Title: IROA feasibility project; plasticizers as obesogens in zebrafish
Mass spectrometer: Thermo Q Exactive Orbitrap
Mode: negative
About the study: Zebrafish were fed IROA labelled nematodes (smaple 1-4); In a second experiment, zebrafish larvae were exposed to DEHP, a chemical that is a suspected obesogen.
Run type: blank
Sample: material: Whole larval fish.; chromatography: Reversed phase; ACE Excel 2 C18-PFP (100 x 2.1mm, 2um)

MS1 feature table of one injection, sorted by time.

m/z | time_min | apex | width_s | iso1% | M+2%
926.377 | 0.67 | 1.5e5 | 2 | - | -
836.437 | 0.67 | 1.4e5 | 1 | - | -
978.320 | 0.67 | 1.4e5 | 2 | - | -
751.509 | 0.67 | 1.3e5 | 1 | - | -
861.405 | 0.67 | 1.3e5 | 1 | - | -
722.527 | 0.67 | 1.3e5 | 1 | - | -
889.382 | 0.67 | 1.1e5 | 1 | - | -
284.820 | 0.67 | 1.1e5 | 1 | - | -
772.453 | 0.68 | 1.8e5 | 2 | - | -
773.463 | 0.68 | 1.6e5 | 1 | - | -
576.613 | 0.68 | 1.5e5 | 2 | - | -
563.607 | 0.68 | 1.5e5 | 1 | - | -
540.642 | 0.68 | 1.3e5 | 2 | - | -
477.671 | 0.68 | 1.2e5 | 1 | - | -
478.667 | 0.68 | 1.1e5 | 2 | 48 | -
891.385 | 0.68 | 1.0e5 | 2 | - | -
834.432 | 0.68 | 1.7e5 | 2 | - | -
774.474 | 0.68 | 1.7e5 | 1 | - | -
835.426 | 0.68 | 1.6e5 | 1 | - | -
837.435 | 0.68 | 1.6e5 | 1 | - | -
749.503 | 0.68 | 1.6e5 | 1 | - | -
809.459 | 0.68 | 1.0e5 | 1 | - | -
518.653 | 0.68 | 9.3e4 | 2 | - | -
893.382 | 0.68 | 5.4e4 | 1 | - | -
536.625 | 0.68 | 1.7e5 | 1 | - | -
776.470 | 0.68 | 1.7e5 | 2 | - | -
888.364 | 0.68 | 1.6e5 | 1 | - | -
834.420 | 0.68 | 1.2e5 | 1 | - | -
542.640 | 0.68 | 1.2e5 | 1 | - | -
538.623 | 0.68 | 1.0e5 | 2 | - | -
887.373 | 0.69 | 1.7e5 | 1 | 73 | -
505.653 | 0.69 | 1.4e5 | 1 | - | -
529.615 | 0.69 | 5.1e4 | 2 | - | -
537.624 | 0.69 | 1.1e5 | 2 | - | -
913.012 | 0.69 | 5.4e4 | 2 | - | -
268.335 | 0.69 | 4.2e4 | 1 | - | -
911.670 | 0.70 | 1.7e5 | 1 | - | -
392.706 | 0.70 | 1.5e5 | 2 | - | -
475.651 | 0.70 | 1.3e5 | 1 | - | -
911.000 | 0.70 | 1.2e5 | 2 | - | -
269.262 | 0.70 | 1.1e5 | 1 | - | -
878.366 | 0.70 | 8.5e4 | 2 | - | -
268.347 | 0.70 | 4.5e4 | 1 | - | -
473.653 | 0.70 | 1.7e5 | 1 | - | -
939.319 | 0.70 | 1.7e5 | 1 | - | -
644.532 | 0.70 | 1.7e5 | 1 | - | -
221.070 | 0.70 | 1.5e5 | 4 | - | -
474.652 | 0.70 | 1.3e5 | 1 | - | -
820.403 | 0.70 | 1.3e5 | 2 | - | -
893.686 | 0.70 | 1.1e5 | 1 | - | -
893.015 | 0.70 | 9.3e4 | 1 | - | -
276.790 | 0.70 | 9.0e4 | 1 | - | -
626.537 | 0.70 | 1.7e5 | 1 | - | -
472.655 | 0.70 | 1.7e5 | 1 | - | -
940.313 | 0.70 | 1.6e5 | 1 | - | -
510.623 | 0.70 | 1.1e5 | 1 | - | -
471.657 | 0.71 | 1.2e5 | 1 | - | -
334.748 | 0.71 | 1.1e5 | 2 | - | -
216.833 | 0.71 | 1.4e5 | 3 | - | -
342.803 | 0.71 | 5.9e4 | 1 | - | -
94.829 | 0.72 | 6.0e4 | 1 | - | -
288.840 | 0.72 | 5.8e4 | 1 | - | -
402.759 | 0.72 | 5.2e4 | 1 | - | -
172.844 | 0.72 | 1.7e5 | 1 | - | -
189.989 | 0.72 | 6.5e4 | 2 | - | -
223.067 | 0.72 | 4.9e4 | 2 | - | -
171.847 | 0.72 | 4.5e4 | 1 | - | -
167.853 | 0.72 | 3.9e4 | 1 | - | -
82.953 | 0.72 | 3.5e4 | 1 | - | -
180.875 | 0.72 | 2.6e4 | 1 | - | -
168.836 | 0.72 | 1.0e5 | 2 | - | -
153.868 | 0.72 | 1.0e5 | 3 | - | -
172.831 | 0.72 | 9.5e4 | 2 | - | -
155.866 | 0.72 | 7.0e4 | 2 | - | -
174.829 | 0.72 | 4.7e4 | 2 | - | -
148.891 | 0.72 | 4.2e4 | 1 | - | -
220.939 | 0.72 | 4.2e4 | 1 | - | -
166.855 | 0.72 | 3.9e4 | 1 | - | -
186.842 | 0.72 | 3.3e4 | 1 | - | -
256.975 | 0.72 | 3.2e4 | 2 | - | -
236.969 | 0.72 | 2.7e4 | 1 | - | -
191.986 | 0.72 | 2.5e4 | 1 | - | -
211.971 | 0.72 | 2.2e4 | 2 | - | -
173.843 | 0.72 | 2.1e4 | 1 | - | -
103.002 | 0.72 | 2.0e4 | 2 | - | -
136.863 | 0.72 | 1.9e4 | 1 | - | -
257.819 | 0.72 | 1.7e4 | 1 | - | -
170.834 | 0.73 | 1.4e5 | 2 | - | -
158.847 | 0.73 | 1.0e5 | 2 | - | -
166.833 | 0.73 | 5.7e4 | 2 | - | -
148.990 | 0.73 | 4.2e4 | 4 | - | -
174.840 | 0.73 | 4.1e4 | 4 | - | -
217.029 | 0.73 | 3.6e4 | 3 | - | -
161.842 | 0.73 | 3.5e4 | 2 | - | -
138.875 | 0.73 | 3.2e4 | 3 | - | -
206.789 | 0.73 | 2.7e4 | 2 | - | -
157.863 | 0.73 | 1.9e4 | 1 | - | -
176.836 | 0.73 | 1.7e5 | 3 | - | -
178.834 | 0.73 | 1.3e5 | 4 | - | -
180.831 | 0.73 | 6.1e4 | 2 | - | -
205.840 | 0.73 | 4.7e4 | 1 | - | -
132.868 | 0.73 | 4.5e4 | 25 | - | -
83.975 | 0.73 | 4.1e4 | 4 | - | -
225.845 | 0.73 | 2.8e4 | 2 | - | -
204.792 | 0.73 | 2.3e4 | 1 | - | -
189.858 | 0.73 | 2.0e4 | 1 | - | -
209.834 | 0.73 | 1.9e4 | 1 | - | -
83.050 | 0.73 | 1.7e4 | 1 | - | -
174.986 | 0.73 | 9.7e4 | 3 | - | -
90.992 | 0.73 | 7.6e4 | 1 | - | -
221.852 | 0.73 | 5.9e4 | 3 | - | -
98.966 | 0.73 | 4.0e4 | 4 | - | -
107.986 | 0.73 | 2.6e4 | 1 | - | -
118.051 | 0.73 | 2.3e4 | 2 | - | -
213.997 | 0.73 | 1.7e4 | 2 | - | -
78.918 | 0.74 | 1.1e5 | 2 | - | -
215.033 | 0.74 | 9.9e4 | 3 | 9 | -
203.799 | 0.74 | 4.2e4 | 4 | - | -
243.755 | 0.74 | 3.8e4 | 2 | - | -
239.760 | 0.74 | 3.7e4 | 1 | - | -
184.006 | 0.74 | 2.3e4 | 2 | - | -
139.001 | 0.74 | 2.0e4 | 2 | - | -
222.853 | 0.74 | 1.8e4 | 2 | - | -
139.997 | 0.74 | 1.8e5 | 2 | - | -
190.002 | 0.74 | 1.0e5 | 2 | - | -
105.017 | 0.74 | 7.0e4 | 2 | - | -
290.015 | 0.74 | 6.9e4 | 1 | - | -
214.014 | 0.74 | 6.2e4 | 2 | - | -
291.013 | 0.74 | 5.7e4 | 1 | - | -
234.008 | 0.74 | 5.0e4 | 1 | - | -
173.990 | 0.74 | 4.7e4 | 2 | - | -
235.005 | 0.74 | 4.6e4 | 2 | - | -
241.758 | 0.74 | 4.6e4 | 2 | - | -
217.997 | 0.74 | 3.1e4 | 1 | - | -
229.882 | 0.74 | 2.8e4 | 2 | - | -
200.009 | 0.74 | 2.7e4 | 1 | - | -
178.878 | 0.74 | 2.5e4 | 4 | - | -
144.028 | 0.74 | 1.8e4 | 1 | - | -
218.976 | 0.74 | 1.7e4 | 2 | - | -
218.031 | 0.74 | 1.6e4 | 1 | - | -
190.998 | 0.74 | 1.3e5 | 2 | - | -
245.012 | 0.74 | 1.1e5 | 1 | - | -
113.988 | 0.74 | 6.9e4 | 2 | - | -
172.005 | 0.74 | 6.4e4 | 3 | - | -
175.009 | 0.74 | 5.0e4 | 2 | - | -
221.009 | 0.74 | 4.2e4 | 2 | - | -
289.019 | 0.74 | 3.4e4 | 1 | - | -
104.020 | 0.74 | 3.1e4 | 2 | - | -
220.012 | 0.74 | 2.6e4 | 2 | - | -
158.991 | 0.74 | 1.9e4 | 2 | - | -
171.009 | 0.74 | 1.8e4 | 2 | - | -
133.998 | 0.74 | 1.7e4 | 2 | - | -
96.969 | 0.75 | 1.7e5 | 2 | - | -
174.941 | 0.75 | 6.6e4 | 3 | - | -
131.013 | 0.75 | 3.7e4 | 2 | - | -
218.993 | 0.75 | 3.3e4 | 2 | - | -
258.021 | 0.75 | 2.2e4 | 1 | - | -
257.025 | 0.75 | 1.9e4 | 1 | - | -
131.999 | 0.75 | 1.6e5 | 4 | - | -
84.008 | 0.75 | 7.6e4 | 10 | - | -
233.010 | 0.75 | 6.5e4 | 1 | - | -
148.864 | 0.75 | 6.1e4 | 3 | - | -
223.848 | 0.75 | 5.7e4 | 3 | - | -
213.018 | 0.75 | 5.7e4 | 2 | - | -
121.012 | 0.75 | 2.5e4 | 2 | - | -
99.019 | 0.75 | 2.2e4 | 7 | - | -
120.016 | 0.75 | 1.9e4 | 1 | - | -
188.985 | 0.75 | 1.8e4 | 1 | - | -
126.000 | 0.75 | 1.7e4 | 3 | - | -
212.022 | 0.75 | 1.7e4 | 1 | - | -
264.860 | 0.76 | 1.7e5 | 3 | - | -
144.869 | 0.76 | 1.7e5 | 4 | - | -
189.002 | 0.76 | 9.2e4 | 2 | - | -
228.884 | 0.76 | 9.2e4 | 4 | - | -
76.958 | 0.76 | 9.1e4 | 5 | - | -
118.952 | 0.76 | 8.8e4 | 5 | - | -
146.046 | 0.76 | 6.4e4 | 2 | - | -
188.007 | 0.76 | 5.1e4 | 1 | - | -
232.013 | 0.76 | 4.7e4 | 1 | - | -
154.918 | 0.76 | 4.2e4 | 4 | - | -
120.949 | 0.76 | 3.3e4 | 3 | - | -
320.743 | 0.76 | 2.7e4 | 2 | - | -
177.980 | 0.76 | 2.6e4 | 2 | - | -
216.851 | 0.76 | 2.4e4 | 5 | - | -
180.876 | 0.76 | 2.2e4 | 3 | - | -
400.762 | 0.76 | 2.1e4 | 2 | - | -
128.892 | 0.76 | 1.7e4 | 4 | - | -
214.999 | 0.76 | 1.7e4 | 2 | - | -
262.864 | 0.76 | 1.5e5 | 3 | - | -
226.887 | 0.76 | 1.5e5 | 4 | - | -
316.882 | 0.76 | 1.2e5 | 4 | - | -
370.902 | 0.76 | 9.2e4 | 4 | 9 | 38
262.783 | 0.76 | 8.6e4 | 3 | - | -
340.861 | 0.76 | 6.8e4 | 3 | - | -
264.781 | 0.76 | 6.6e4 | 3 | - | -
344.801 | 0.76 | 6.3e4 | 3 | - | -
260.787 | 0.76 | 6.0e4 | 2 | - | -
214.853 | 0.76 | 5.8e4 | 4 | - | -
266.859 | 0.76 | 5.5e4 | 3 | - | -
134.918 | 0.76 | 5.2e4 | 5 | - | -
212.886 | 0.76 | 4.0e4 | 5 | - | -
208.899 | 0.76 | 4.0e4 | 2 | - | -
89.077 | 0.76 | 3.9e4 | 1 | - | -
244.972 | 0.76 | 2.7e4 | 4 | - | -
322.739 | 0.76 | 2.4e4 | 2 | - | -
396.823 | 0.76 | 2.4e4 | 2 | - | -
266.778 | 0.76 | 2.3e4 | 2 | - | -
404.756 | 0.76 | 2.2e4 | 3 | - | -
332.768 | 0.76 | 1.8e4 | 2 | - | -
203.997 | 0.76 | 1.7e4 | 1 | - | -
154.928 | 0.76 | 9.6e4 | 6 | - | -
338.864 | 0.76 | 9.6e4 | 4 | - | -
260.920 | 0.76 | 9.2e4 | 3 | - | -
203.983 | 0.76 | 9.0e4 | 3 | - | -
280.906 | 0.76 | 7.2e4 | 6 | - | -
168.929 | 0.76 | 6.0e4 | 5 | - | -
288.840 | 0.76 | 5.5e4 | 3 | - | -
342.803 | 0.76 | 4.6e4 | 3 | - | -
402.760 | 0.76 | 3.9e4 | 2 | - | -
163.005 | 0.76 | 3.4e4 | 2 | - | -
138.970 | 0.76 | 2.3e4 | 2 | - | -
134.943 | 0.76 | 1.7e4 | 3 | - | -
398.820 | 0.76 | 1.7e4 | 2 | - | -
119.947 | 0.77 | 1.3e5 | 3 | - | -
318.879 | 0.77 | 7.7e4 | 3 | - | -
446.902 | 0.77 | 6.5e4 | 6 | - | -
212.856 | 0.77 | 6.3e4 | 4 | - | -
230.975 | 0.77 | 3.3e4 | 6 | - | -
135.030 | 0.77 | 2.8e4 | 2 | - | -
174.089 | 0.77 | 2.8e4 | 2 | - | -
282.903 | 0.77 | 2.3e4 | 3 | - | -
230.881 | 0.77 | 1.9e4 | 3 | - | -
330.771 | 0.77 | 1.8e4 | 4 | - | -
215.996 | 0.77 | 5.4e4 | 4 | - | -
121.944 | 0.77 | 5.4e4 | 3 | - | -
158.892 | 0.77 | 4.6e4 | 6 | - | -
114.019 | 0.77 | 4.2e4 | 39 | - | -
346.799 | 0.77 | 2.7e4 | 3 | - | -
130.889 | 0.77 | 2.0e4 | 1 | - | -
332.848 | 0.77 | 1.8e4 | 3 | - | -
536.897 | 0.78 | 1.1e5 | 5 | 15 | -
278.830 | 0.78 | 7.5e4 | 4 | - | -
172.970 | 0.78 | 6.2e4 | 11 | - | -
392.883 | 0.78 | 6.0e4 | 3 | - | -
648.875 | 0.78 | 5.8e4 | 5 | - | -
377.086 | 0.78 | 5.3e4 | 3 | - | -
173.966 | 0.78 | 4.0e4 | 3 | - | -
338.784 | 0.78 | 3.1e4 | 2 | - | -
336.788 | 0.78 | 3.1e4 | 3 | - | -
90.956 | 0.78 | 3.0e4 | 5 | - | -
272.813 | 0.78 | 3.0e4 | 3 | - | -
170.926 | 0.78 | 2.2e4 | 2 | - | -
380.778 | 0.78 | 1.8e4 | 2 | - | -
470.925 | 0.78 | 1.7e4 | 3 | - | -
142.949 | 0.78 | 1.7e4 | 3 | - | -
348.814 | 0.78 | 1.6e4 | 1 | - | -
276.832 | 0.78 | 4.3e4 | 4 | - | -
198.888 | 0.78 | 4.0e4 | 5 | - | -
156.925 | 0.78 | 3.3e4 | 6 | - | -
214.883 | 0.78 | 2.6e4 | 4 | - | -
282.823 | 0.78 | 1.7e4 | 3 | - | -
89.075 | 0.78 | 8.9e4 | 2 | - | -
334.923 | 0.78 | 6.9e4 | 9 | - | -
126.903 | 0.78 | 4.4e4 | 4 | - | -
211.981 | 0.78 | 3.8e4 | 14 | - | -
128.901 | 0.78 | 2.7e4 | 5 | - | -
426.925 | 0.78 | 1.7e4 | 2 | - | -
128.981 | 0.79 | 1.1e5 | 20 | - | -
88.901 | 0.79 | 7.9e4 | 1 | - | -
280.826 | 0.79 | 5.6e4 | 4 | - | -
425.923 | 0.79 | 3.3e4 | 5 | - | -
274.889 | 0.79 | 2.8e4 | 7 | - | -
188.908 | 0.79 | 2.5e4 | 4 | - | -
270.815 | 0.79 | 1.9e4 | 2 | - | -
231.978 | 0.79 | 1.9e4 | 2 | - | -
340.938 | 0.79 | 7.0e4 | 6 | - | -
222.947 | 0.79 | 4.7e4 | 6 | - | -
179.842 | 0.79 | 3.9e4 | 6 | - | -
214.934 | 0.79 | 3.6e4 | 7 | - | -
246.971 | 0.79 | 3.2e4 | 10 | - | -
92.025 | 0.79 | 3.0e4 | 17 | - | -
358.948 | 0.79 | 2.7e4 | 4 | - | -
229.963 | 0.79 | 2.4e4 | 6 | 27 | -
452.916 | 0.79 | 1.9e4 | 5 | - | -
186.892 | 0.79 | 1.9e4 | 3 | - | -
212.965 | 0.79 | 1.8e4 | 3 | - | -
121.986 | 0.79 | 1.7e4 | 2 | - | -
266.906 | 0.79 | 1.7e4 | 2 | - | -
89.009 | 0.79 | 1.1e5 | 3 | - | -
205.840 | 0.79 | 9.1e4 | 7 | - | -
130.952 | 0.79 | 4.5e4 | 5 | - | -
125.873 | 0.79 | 4.4e4 | 2 | - | -
222.886 | 0.79 | 3.8e4 | 8 | - | -
286.860 | 0.79 | 2.5e4 | 3 | - | -
127.870 | 0.79 | 2.4e4 | 2 | - | -
364.882 | 0.79 | 2.2e4 | 1 | - | -
127.999 | 0.79 | 1.8e4 | 2 | - | -
140.986 | 0.79 | 1.8e4 | 2 | - | -
74.961 | 0.80 | 1.4e5 | 3 | - | -
207.837 | 0.80 | 9.2e4 | 6 | - | -
177.844 | 0.80 | 3.6e4 | 3 | - | -
223.850 | 0.80 | 3.4e4 | 2 | - | -
288.859 | 0.80 | 3.0e4 | 4 | - | -
224.883 | 0.80 | 2.5e4 | 6 | - | -
193.840 | 0.80 | 1.7e4 | 1 | - | -
184.970 | 0.80 | 5.0e4 | 6 | - | -
100.988 | 0.80 | 3.4e4 | 3 | - | -
170.871 | 0.80 | 3.0e4 | 6 | - | -
118.992 | 0.80 | 2.1e4 | 6 | - | -
187.874 | 0.80 | 2.0e4 | 1 | - | -
225.847 | 0.80 | 2.0e4 | 1 | - | -
194.931 | 0.80 | 1.8e4 | 2 | - | -
84.951 | 0.81 | 7.2e4 | 3 | - | -
170.944 | 0.81 | 4.5e4 | 7 | - | -
142.910 | 0.81 | 2.2e4 | 3 | - | -
296.890 | 0.81 | 1.7e4 | 3 | - | -
83.024 | 0.81 | 6.8e4 | 66 | - | -
236.916 | 0.81 | 3.9e4 | 7 | - | -
208.947 | 0.81 | 3.6e4 | 16 | - | -
530.880 | 0.81 | 3.2e4 | 16 | - | -
140.913 | 0.81 | 3.0e4 | 3 | - | -
642.858 | 0.81 | 1.6e4 | 4 | - | -
149.009 | 0.82 | 3.8e4 | 3 | - | -
181.838 | 0.82 | 2.8e4 | 3 | - | -
209.834 | 0.82 | 2.7e4 | 6 | - | -
138.965 | 0.82 | 5.7e4 | 19 | - | -
228.902 | 0.82 | 3.6e4 | 5 | - | -
136.932 | 0.82 | 6.7e4 | 11 | - | -
252.907 | 0.82 | 4.0e4 | 12 | - | -
238.931 | 0.82 | 3.5e4 | 7 | - | -
105.019 | 0.82 | 2.9e4 | 2 | - | -
298.886 | 0.82 | 2.1e4 | 4 | - | -
199.981 | 0.82 | 1.8e4 | 4 | - | -
215.022 | 0.83 | 1.7e4 | 1 | - | -
87.003 | 0.83 | 6.5e4 | 2 | - | -
232.915 | 0.83 | 4.2e4 | 15 | - | -
230.899 | 0.84 | 5.3e4 | 9 | - | -
86.007 | 0.84 | 2.1e4 | 3 | - | -
172.867 | 0.84 | 1.8e4 | 2 | - | -
178.884 | 0.84 | 4.5e4 | 13 | - | -
180.900 | 0.84 | 3.7e4 | 13 | - | -
440.884 | 0.84 | 2.5e4 | 3 | - | -
89.010 | 0.85 | 1.2e5 | 2 | - | -
208.917 | 0.85 | 6.0e4 | 16 | - | -
268.953 | 0.85 | 4.0e4 | 21 | - | -
157.979 | 0.85 | 2.2e4 | 4 | - | -
132.967 | 0.85 | 2.1e4 | 3 | - | -
377.086 | 0.86 | 1.6e5 | 2 | 16 | 35
100.988 | 0.86 | 4.0e4 | 5 | - | -
248.960 | 0.86 | 3.5e4 | 21 | - | -
445.075 | 0.86 | 2.0e4 | 2 | - | -
316.947 | 0.86 | 1.6e4 | 3 | - | -
435.045 | 0.86 | 1.6e4 | 1 | - | -
255.822 | 0.86 | 7.6e4 | 9 | - | -
115.015 | 0.86 | 2.6e4 | 10 | - | -
116.987 | 0.86 | 2.3e4 | 2 | - | -
431.105 | 0.87 | 1.8e5 | 3 | 19 | -
341.109 | 0.87 | 8.2e4 | 3 | 9 | -
455.101 | 0.87 | 2.6e4 | 2 | - | -
166.924 | 0.87 | 8.7e4 | 18 | - | -
89.074 | 0.87 | 8.7e4 | 1 | - | -
257.819 | 0.87 | 7.6e4 | 9 | - | -
186.986 | 0.87 | 2.2e4 | 3 | - | -
142.996 | 0.87 | 1.8e4 | 2 | - | -
290.934 | 0.87 | 1.8e4 | 5 | - | -
94.924 | 0.87 | 1.5e5 | 2 | - | -
88.899 | 0.87 | 9.3e4 | 2 | - | -
133.992 | 0.87 | 7.9e4 | 3 | - | -
224.963 | 0.87 | 3.8e4 | 23 | - | -
259.816 | 0.87 | 2.4e4 | 8 | - | -
246.944 | 0.88 | 3.7e4 | 20 | - | -
136.910 | 0.88 | 2.1e4 | 13 | - | -
78.958 | 0.88 | 1.9e4 | 3 | - | -
343.995 | 0.88 | 6.1e4 | 3 | - | -
146.010 | 0.88 | 2.2e4 | 3 | - | -
89.010 | 0.89 | 1.1e5 | 3 | - | -
345.002 | 0.89 | 2.4e4 | 2 | - | -
232.974 | 0.89 | 8.4e4 | 19 | - | -
169.058 | 0.89 | 3.4e4 | 2 | - | -
131.998 | 0.89 | 2.8e4 | 3 | - | -
203.983 | 0.89 | 2.7e4 | 3 | - | -
112.004 | 0.89 | 2.5e4 | 10 | - | -
231.978 | 0.89 | 2.2e4 | 4 | - | -
298.916 | 0.89 | 1.8e4 | 3 | - | -
191.040 | 0.90 | 9.2e4 | 2 | - | -
134.990 | 0.90 | 2.9e4 | 3 | - | -
91.059 | 0.90 | 1.7e5 | 2 | - | -
201.069 | 0.90 | 1.5e5 | 2 | - | -
245.057 | 0.90 | 4.4e4 | 3 | - | -
193.036 | 0.90 | 3.0e4 | 2 | - | -
208.937 | 0.90 | 2.7e4 | 1 | - | -
263.038 | 0.90 | 2.7e4 | 3 | - | -
210.972 | 0.90 | 2.4e4 | 3 | - | -
148.955 | 0.90 | 4.0e4 | 21 | - | -
134.865 | 0.90 | 3.7e4 | 43 | - | -
221.941 | 0.90 | 2.9e4 | 11 | - | -
269.055 | 0.90 | 2.0e4 | 2 | - | -
222.936 | 0.90 | 2.0e4 | 5 | - | -
134.084 | 0.91 | 2.1e4 | 2 | - | -
84.990 | 0.92 | 1.3e5 | 63 | - | -
